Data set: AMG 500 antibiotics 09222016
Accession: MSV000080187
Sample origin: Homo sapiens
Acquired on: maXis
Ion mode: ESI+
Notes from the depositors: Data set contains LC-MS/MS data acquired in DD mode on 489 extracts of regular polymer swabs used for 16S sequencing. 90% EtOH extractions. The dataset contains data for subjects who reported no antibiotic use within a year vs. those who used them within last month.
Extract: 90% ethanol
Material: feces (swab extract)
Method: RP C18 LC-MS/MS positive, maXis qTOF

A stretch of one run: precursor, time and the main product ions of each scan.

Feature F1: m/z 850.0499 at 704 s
MZ: [81.071, 88.047, 97.104, 98.985, 229.920, 243.942, 245.938, 246.928, 248.920, 283.265, 309.258, 317.931, 345.348, 431.945, 451.964, 523.954, 659.468, 675.984, 684.658, 685.668, 763.487, 808.000, 809.003, 809.996, 846.570, 846.601, 847.460, 850.052]
y: [7, 5, 8, 6, 8, 7, 7, 6, 8, 7, 5, 8, 5, 6, 6, 6, 5, 21, 6, 6, 5, 100, 22, 6, 5, 6, 5, 15]

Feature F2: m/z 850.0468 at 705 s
MZ: [87.044, 139.113, 171.131, 175.991, 180.152, 185.959, 207.923, 212.919, 216.954, 232.932, 243.948, 245.936, 247.242, 247.930, 248.916, 253.993, 283.107, 299.922, 308.964, 431.951, 543.968, 563.978, 675.990, 685.657, 807.998, 809.003, 810.012, 850.036]
y: [8, 5, 5, 12, 6, 6, 4, 8, 6, 4, 12, 14, 7, 4, 11, 6, 5, 5, 6, 5, 8, 5, 14, 9, 100, 22, 4, 12]

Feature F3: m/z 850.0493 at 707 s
MZ: [87.046, 149.951, 157.125, 162.961, 175.131, 212.916, 227.928, 232.924, 242.287, 243.943, 245.939, 246.921, 263.958, 265.247, 266.259, 283.268, 284.280, 319.945, 472.956, 543.958, 547.508, 563.971, 675.971, 684.654, 685.649, 693.988, 807.997, 808.998]
y: [4, 4, 5, 5, 4, 5, 9, 4, 4, 6, 8, 7, 4, 7, 4, 7, 4, 4, 5, 7, 6, 5, 11, 12, 8, 4, 100, 14]

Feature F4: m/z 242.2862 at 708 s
MZ: [85.102, 95.089, 97.100, 137.025, 218.867, 242.284]
y: [23, 15, 8, 9, 8, 100]

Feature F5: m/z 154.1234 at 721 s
MZ: [154.125]
y: [100]

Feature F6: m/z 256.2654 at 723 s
MZ: [85.104, 97.102, 100.947, 107.085, 129.067, 168.107, 193.190, 256.263]
y: [9, 7, 9, 6, 9, 8, 8, 100]

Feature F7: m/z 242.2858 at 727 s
MZ: [85.102, 119.083, 129.070, 181.121, 222.889, 242.284]
y: [6, 6, 11, 3, 8, 100]

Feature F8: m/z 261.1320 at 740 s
MZ: [134.991, 162.927, 168.987, 190.875, 259.130, 261.131]
y: [8, 5, 9, 9, 12, 100]

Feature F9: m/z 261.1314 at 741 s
MZ: [200.102, 202.102, 226.892, 236.889, 241.156, 259.112, 261.130]
y: [8, 10, 17, 7, 5, 22, 100]

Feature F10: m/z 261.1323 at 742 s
MZ: [131.088, 138.126, 205.189, 214.782, 216.208, 241.862, 259.119, 261.132]
y: [11, 11, 9, 8, 5, 7, 12, 100]

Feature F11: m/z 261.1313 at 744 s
MZ: [162.092, 184.931, 259.119, 261.129]
y: [8, 7, 13, 100]

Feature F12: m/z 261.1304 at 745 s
MZ: [86.098, 109.099, 128.058, 188.110, 204.909, 261.131]
y: [12, 12, 11, 12, 4, 100]

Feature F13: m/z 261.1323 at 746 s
MZ: [80.950, 119.088, 136.966, 170.084, 198.142, 231.897, 237.106, 240.153, 261.135]
y: [4, 7, 5, 7, 5, 5, 5, 6, 100]

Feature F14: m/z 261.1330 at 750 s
MZ: [82.054, 109.102, 259.119, 261.132]
y: [10, 13, 7, 100]

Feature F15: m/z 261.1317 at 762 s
MZ: [145.049, 160.090, 205.006, 229.864, 249.916, 261.134]
y: [5, 4, 5, 5, 6, 100]

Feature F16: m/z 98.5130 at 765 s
MZ: [86.009, 86.507, 87.004, 95.410, 95.527, 96.010, 96.511, 98.515]
y: [10, 11, 100, 5, 10, 39, 10, 13]

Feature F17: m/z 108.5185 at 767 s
MZ: [87.005, 95.013, 95.512, 96.651, 97.009, 98.515]
y: [45, 12, 33, 6, 25, 100]

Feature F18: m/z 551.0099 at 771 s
MZ: [74.937, 95.012, 115.964, 117.957, 133.974, 135.971, 151.981, 243.938, 245.939, 247.933, 250.910, 320.922, 342.918, 433.947, 441.472, 480.992, 481.490, 481.985, 497.474, 526.490, 527.002, 527.999, 528.500, 528.988, 536.995, 538.005, 538.494, 540.000]
y: [15, 20, 100, 18, 51, 16, 13, 16, 20, 41, 23, 12, 12, 13, 13, 50, 13, 22, 12, 14, 15, 70, 15, 29, 48, 12, 12, 12]

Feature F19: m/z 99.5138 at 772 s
MZ: [76.934, 86.013, 87.005, 87.041, 88.004, 88.054, 91.097, 92.951, 95.994, 96.010, 97.010, 98.008]
y: [6, 8, 88, 2, 38, 4, 6, 6, 17, 100, 99, 11]

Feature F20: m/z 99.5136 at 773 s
MZ: [78.002, 87.005, 88.005, 96.010, 97.012, 97.067]
y: [17, 73, 7, 100, 69, 9]

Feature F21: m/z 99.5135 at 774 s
MZ: [87.005, 88.005, 90.948, 96.010, 97.013, 98.008]
y: [80, 19, 8, 100, 65, 19]

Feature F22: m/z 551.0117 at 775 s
MZ: [74.938, 92.949, 95.012, 115.963, 133.973, 134.976, 194.950, 197.126, 222.975, 229.927, 232.923, 243.942, 395.313, 411.874, 426.488, 471.003, 471.985, 480.994, 483.493, 493.490, 496.467, 527.003, 527.998, 530.989, 535.774, 537.001, 537.999, 542.019]
y: [46, 35, 59, 100, 71, 19, 24, 22, 29, 24, 25, 19, 19, 17, 21, 19, 33, 24, 27, 19, 18, 22, 60, 22, 19, 91, 30, 20]

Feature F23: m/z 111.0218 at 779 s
MZ: [83.013, 87.005, 95.936, 96.009, 97.015, 106.015, 107.000, 109.021]
y: [5, 100, 14, 76, 34, 33, 7, 13]
